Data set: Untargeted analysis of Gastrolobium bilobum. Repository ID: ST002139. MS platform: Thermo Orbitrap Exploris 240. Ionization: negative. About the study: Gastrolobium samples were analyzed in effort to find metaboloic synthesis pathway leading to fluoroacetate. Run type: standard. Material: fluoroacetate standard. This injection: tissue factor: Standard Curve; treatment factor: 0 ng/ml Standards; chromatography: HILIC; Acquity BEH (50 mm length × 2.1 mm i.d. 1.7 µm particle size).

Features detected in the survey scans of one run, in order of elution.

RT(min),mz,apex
1.34,519.1494,6.5e4
1.34,555.2202,4.4e4
1.35,118.9926,1.4e5
1.35,262.9761,3.7e4
1.35,535.1231,2.4e4
1.35,400.9092,2.4e4
1.35,483.1516,4.7e4
1.35,342.8773,3.5e4
1.35,101.9415,8.0e4
1.35,227.0550,5.1e4
1.35,118.9307,3.3e4
1.35,148.9188,2.6e4
1.36,102.9378,2.9e4
1.36,333.9385,2.7e4
1.36,228.9031,2.6e4
1.36,241.0723,6.0e4
1.36,155.8742,3.6e4
1.36,175.0009,3.0e4
1.36,72.9931,2.9e4
1.36,182.8965,3.1e4
1.37,160.0377,4.0e4
1.37,114.9900,2.9e4
1.37,367.9066,4.6e4
1.37,297.8229,3.5e4
1.37,134.8977,2.6e4
1.37,147.9629,2.5e4
1.38,68.9958,6.5e4
1.38,232.9245,3.8e4
1.38,325.8622,3.6e4
1.38,137.8919,2.9e4
1.38,410.8648,2.7e4
1.38,321.9038,2.5e4
1.38,203.0753,2.5e4
1.38,80.0016,3.7e4
1.38,98.9068,2.6e4
1.38,112.0152,2.6e4
1.38,257.8565,2.5e4
1.38,189.9212,3.3e4
1.38,166.9936,3.2e4
1.38,199.0066,2.7e4
1.38,275.9063,2.6e4
1.38,251.0205,4.7e4
1.38,274.8802,4.4e4
1.38,498.1705,3.8e4
1.38,555.2198,3.4e4
1.38,163.9857,2.7e4
1.38,197.8522,2.6e4
1.39,99.9258,2.2e5
1.39,238.9317,7.2e4
1.39,118.9268,3.7e4
1.39,348.8958,3.1e4
1.39,243.9679,2.5e4
1.39,114.9341,5.7e4
1.39,483.1522,4.1e4
1.39,210.9836,3.3e4
1.39,135.9711,2.7e4
1.39,145.0395,2.4e4
1.39,350.8607,3.5e4
1.39,182.9781,3.1e4
1.39,400.9090,2.9e4
1.39,134.0347,2.8e4
1.39,223.9003,2.7e4
1.39,244.8770,2.6e4
1.40,90.9923,2.9e4
1.40,180.9730,1.2e5
1.40,165.0226,9.7e4
1.40,204.0855,5.7e4
1.40,147.0187,3.7e4
1.40,82.0285,3.5e4
1.40,118.9307,2.8e4
1.40,328.9040,4.2e4
1.40,317.8307,3.3e4
1.41,316.9481,6.2e4
1.41,322.8931,3.4e4
1.41,91.0255,3.0e4
1.41,145.9311,2.8e4
1.41,248.9605,1.5e5
1.41,91.0096,8.2e4
1.41,266.0855,4.1e4
1.41,63.9926,3.7e4
1.42,119.9470,2.4e5
1.42,239.0666,4.6e4
1.42,184.9159,6.0e4
1.42,306.9193,3.9e4
1.42,91.0185,2.5e4
1.42,135.9710,2.4e4
1.42,68.9958,8.2e4
1.42,96.0204,4.2e4
1.42,144.9918,3.6e4
1.42,210.9692,2.5e4
1.43,259.8163,2.9e4
1.43,199.8505,2.6e4
1.43,132.9001,3.9e4
1.43,100.9259,3.1e4
1.43,147.9470,2.9e4
1.43,350.8605,2.9e4
1.43,129.0194,2.4e4
1.44,170.9443,4.1e4
1.44,230.9983,3.0e4
1.44,279.9966,2.8e4
1.44,146.0347,5.3e4
1.44,79.0176,4.4e4
1.44,394.8908,3.1e4
1.44,63.9926,3.2e4
1.44,200.0233,2.7e4
1.44,83.9309,2.6e4
1.45,173.9262,2.4e5
1.45,549.2019,1.2e5
1.45,541.1701,8.5e4
1.45,551.1984,8.3e4
1.45,539.1728,7.0e4
1.45,155.8742,3.5e4
1.45,163.9857,3.0e4
1.45,166.9937,2.9e4
1.45,211.8855,2.6e4
1.46,236.9529,2.7e5
1.46,117.9287,1.1e5
1.46,137.8918,2.6e4
1.46,260.9164,4.8e4
1.46,328.9979,3.6e4
1.46,268.9010,2.6e4
1.46,250.8872,2.6e4
1.46,316.7389,2.6e4
1.46,218.8764,2.5e4
1.47,185.9474,2.7e4
1.47,289.8904,4.3e4
1.47,357.8799,4.1e4
1.47,213.0156,3.2e4
1.47,163.9857,2.7e4
1.47,147.9470,2.5e4
1.47,227.0585,6.3e4
1.47,314.9304,5.1e4
1.48,124.9840,5.3e4
1.48,287.9115,3.6e4
1.48,257.8567,3.3e4
1.48,121.0393,2.4e4
1.48,249.9420,2.4e4
1.48,192.9288,1.3e5
1.48,279.9966,3.7e4
1.48,157.9313,3.7e4
1.48,318.1088,2.9e4
1.48,102.9378,2.5e4
1.48,293.8542,7.4e4
1.48,148.9188,2.8e4
1.49,227.0540,4.8e4
1.49,228.9874,3.8e4
1.49,345.1275,3.3e4
1.49,291.8572,1.4e5
1.49,92.9279,9.0e4
1.49,197.8522,7.3e4
1.49,216.8537,6.0e4
1.49,316.9092,3.4e4
1.49,160.0378,3.3e4
1.49,108.9020,2.9e4
1.49,224.9086,2.5e4
1.49,272.8833,2.5e5
1.49,313.9310,1.2e5
1.49,243.8993,3.7e4
1.49,199.0068,3.6e4
1.49,344.8778,2.6e4
1.49,82.0285,3.4e4
1.49,102.9488,3.3e4
1.49,209.9190,3.2e4
1.49,188.8613,2.8e4
1.50,173.0455,3.9e4
1.50,137.8919,3.5e4
1.50,96.0203,3.4e4
1.50,179.9027,2.7e4
1.50,110.8990,2.6e4
1.50,275.9062,2.6e4
1.50,315.9380,7.8e4
1.50,336.9478,4.5e4
1.50,275.8879,4.4e4
1.50,135.0425,4.1e4
1.50,208.9409,3.0e4
1.50,359.8775,3.0e4
1.50,184.9929,2.8e4
1.50,227.0595,5.6e4
1.50,315.9275,3.5e4
1.50,166.9937,3.4e4
1.50,188.9331,3.1e4
1.50,297.8695,2.6e4
1.51,278.0005,1.3e5
1.51,75.0087,9.7e4
1.51,161.8425,3.3e4
1.51,174.9560,6.1e4
1.51,273.8829,5.3e4
1.51,292.8568,4.0e4
1.51,350.8604,3.8e4
1.51,200.0233,2.6e4
1.51,135.9711,2.4e4
1.51,216.8767,4.3e4
1.51,297.1530,4.0e4
1.51,256.9270,3.7e4
1.51,223.9086,7.7e4
1.51,290.8936,4.9e4
1.51,174.9262,3.6e4
1.52,199.8504,4.9e4
1.52,189.9315,4.5e4
1.52,238.9495,3.3e4
1.52,134.8977,3.1e4
1.52,137.8918,2.8e4
1.52,175.9419,2.6e4
1.52,255.8805,7.9e4
1.52,247.9600,3.7e4
1.52,63.9926,3.4e4
1.52,217.8802,2.6e4
1.52,202.9289,2.6e4
1.52,197.8898,6.5e4
1.52,57.9757,6.2e4
1.52,349.8670,4.0e4
1.52,212.9648,3.1e4
1.52,328.9976,3.0e4
1.52,286.9509,1.7e5
1.52,68.9958,8.3e4
1.52,390.8703,3.7e4
1.53,170.9969,4.2e4
1.53,332.8490,3.5e4
1.53,315.9274,4.4e4
1.53,189.9211,3.5e4
1.53,165.8944,2.8e4
1.53,342.8773,5.5e4
1.53,145.0507,3.6e4
1.53,195.9058,1.9e5
1.53,188.9498,4.0e4
1.53,162.8433,3.7e4
1.53,293.1759,3.6e4
1.53,267.9528,3.2e4
1.54,335.8909,1.1e5
1.54,211.8853,4.4e4
1.54,228.9866,3.8e4
1.54,337.7938,3.4e4
1.54,117.9287,1.0e5
1.54,175.9812,4.4e4
1.54,184.9844,4.0e4
1.54,364.8896,3.1e4
1.54,343.1398,4.5e4
1.54,257.8568,2.9e4
1.54,196.9020,1.2e5
1.54,203.0752,3.5e4
1.54,251.0203,3.2e4
1.54,135.9710,3.1e4
1.54,184.9928,3.0e4
1.54,177.9131,2.9e4
1.55,273.8912,2.1e5
1.55,188.9332,4.0e4
1.55,210.9008,6.1e4
1.55,128.9286,4.9e4
1.55,175.0011,4.2e4
1.55,292.8569,4.0e4
1.55,82.0285,3.5e4
1.55,271.8962,3.2e4
1.55,199.0069,3.0e4
1.55,195.8552,5.3e4
1.55,290.9049,3.3e4
1.56,174.9560,7.4e4
1.56,96.9601,4.4e4
1.56,317.1119,3.4e4
1.56,249.9423,4.9e4
1.56,196.9470,2.7e4
1.56,176.8843,2.9e4
1.56,137.9867,4.4e4
1.56,319.8273,3.0e4
1.56,197.9094,2.5e4
1.57,250.9816,1.3e5
1.57,173.0042,8.3e4
1.57,256.9270,2.9e4
1.57,68.0016,1.1e5
1.57,285.9085,6.3e4
1.57,79.0176,3.4e4
1.57,318.8725,3.3e4
1.57,230.9984,3.2e4
1.57,203.0740,3.1e4
1.57,137.8918,2.6e4
1.57,237.9493,1.2e5
1.57,254.9057,5.0e4
1.57,262.9761,4.7e4
1.57,364.8896,3.7e4
1.57,102.9489,3.6e4
1.57,238.9494,3.2e4
1.58,172.9579,1.6e5
1.58,210.9835,3.6e4
1.58,212.9649,3.4e4
1.58,132.9002,2.8e4
1.58,232.9244,4.9e4
1.58,114.9341,4.7e4
1.58,122.9756,3.0e4
1.58,270.8982,2.4e4
1.58,192.9114,7.8e4
1.58,252.9783,7.8e4
1.58,157.9313,4.9e4
1.58,316.9480,3.7e4
1.58,403.8780,3.4e4
1.58,326.9035,1.1e5
1.59,288.9468,4.5e4
1.59,306.9192,4.0e4
1.59,384.8621,4.1e4
1.59,165.8944,3.5e4
1.59,328.9040,3.5e4
1.59,293.1762,3.2e4
1.59,286.9120,2.5e5
1.59,248.9604,1.1e5
1.59,255.0596,7.5e4
1.59,239.9032,4.8e4
1.59,184.9845,4.2e4
1.59,203.0753,2.5e4
1.60,241.0190,1.8e5
1.60,245.9842,1.1e5
1.60,163.0028,1.1e5
1.60,291.0159,4.4e4
1.60,63.9926,4.3e4
1.60,124.9840,4.0e4
1.60,336.9477,3.4e4
1.60,242.9434,3.1e4
1.60,288.9086,1.3e5
1.60,79.0176,3.3e4
1.60,250.8854,2.9e4
1.60,196.8533,3.4e4
1.60,163.9857,3.1e4
1.60,247.9601,2.9e4
1.60,174.8288,2.0e5
1.60,171.9469,1.4e5
1.60,316.9092,5.0e4
1.60,186.9341,4.7e4
1.60,339.8383,4.6e4
1.61,233.9296,2.0e5
1.61,185.9474,5.0e4
1.61,112.0152,4.1e4
1.61,233.9363,1.2e5
1.61,135.8948,9.5e4
1.61,188.9419,7.7e4
1.61,334.7992,6.2e4
1.61,249.9422,5.3e4
1.61,327.8592,4.6e4
1.61,80.9748,2.6e5
1.61,214.8798,2.3e5
1.61,359.8772,2.2e5
1.61,223.9001,1.3e5
1.61,163.8974,1.2e5
1.61,154.8688,5.9e4
1.61,150.8866,5.5e4
1.61,119.9076,4.6e4
1.61,141.8682,4.1e4
1.61,216.8538,3.1e4
1.61,260.8160,2.8e5
1.61,177.9030,2.8e5
1.61,92.9280,2.5e5
1.61,205.8397,2.4e5
1.61,232.8537,2.3e5
1.61,207.8368,2.1e5
1.61,94.9250,2.0e5
1.61,321.9037,1.8e5
1.61,193.8156,1.7e5
1.61,234.8507,1.7e5
1.61,265.8865,1.3e5
1.61,182.8713,1.3e5
1.61,172.8425,1.1e5
1.61,223.8396,1.1e5
1.61,174.8395,9.6e4
1.61,227.0541,9.4e4
1.61,196.8771,9.2e4
1.61,269.8449,9.1e4
1.61,184.8685,9.1e4
1.61,216.8767,8.6e4
1.61,185.8658,7.3e4
1.61,174.8872,7.1e4
1.61,220.8536,7.1e4
1.61,275.8795,6.3e4
1.61,157.8627,5.9e4
1.61,289.8902,4.8e4
1.61,194.8556,4.1e4
1.61,263.8556,4.0e4
1.61,138.8601,3.5e4
1.62,158.8467,2.8e5
1.62,173.8286,2.2e5
1.62,248.9219,2.0e5
1.62,319.8269,1.9e5
1.62,209.8339,9.9e4
1.62,301.8167,6.8e4
1.62,240.8710,6.6e4
1.62,323.9005,6.2e4
1.62,110.8990,5.3e4
1.62,177.9130,5.0e4
1.62,222.9031,4.9e4
1.62,228.9866,4.5e4
1.62,184.8772,4.5e4
1.62,132.9002,3.9e4
1.62,96.9220,3.3e4
1.62,251.0205,3.2e4
1.62,191.8553,1.0e5
1.62,96.9698,8.3e4
1.62,211.8853,7.0e4
1.62,68.0142,3.1e4
1.62,228.9029,6.5e4
1.62,103.0038,5.5e4
1.62,108.9020,5.1e4
1.62,288.9086,1.2e5
1.62,212.9273,9.0e4
1.62,176.8260,8.2e4
1.62,182.9839,6.4e4
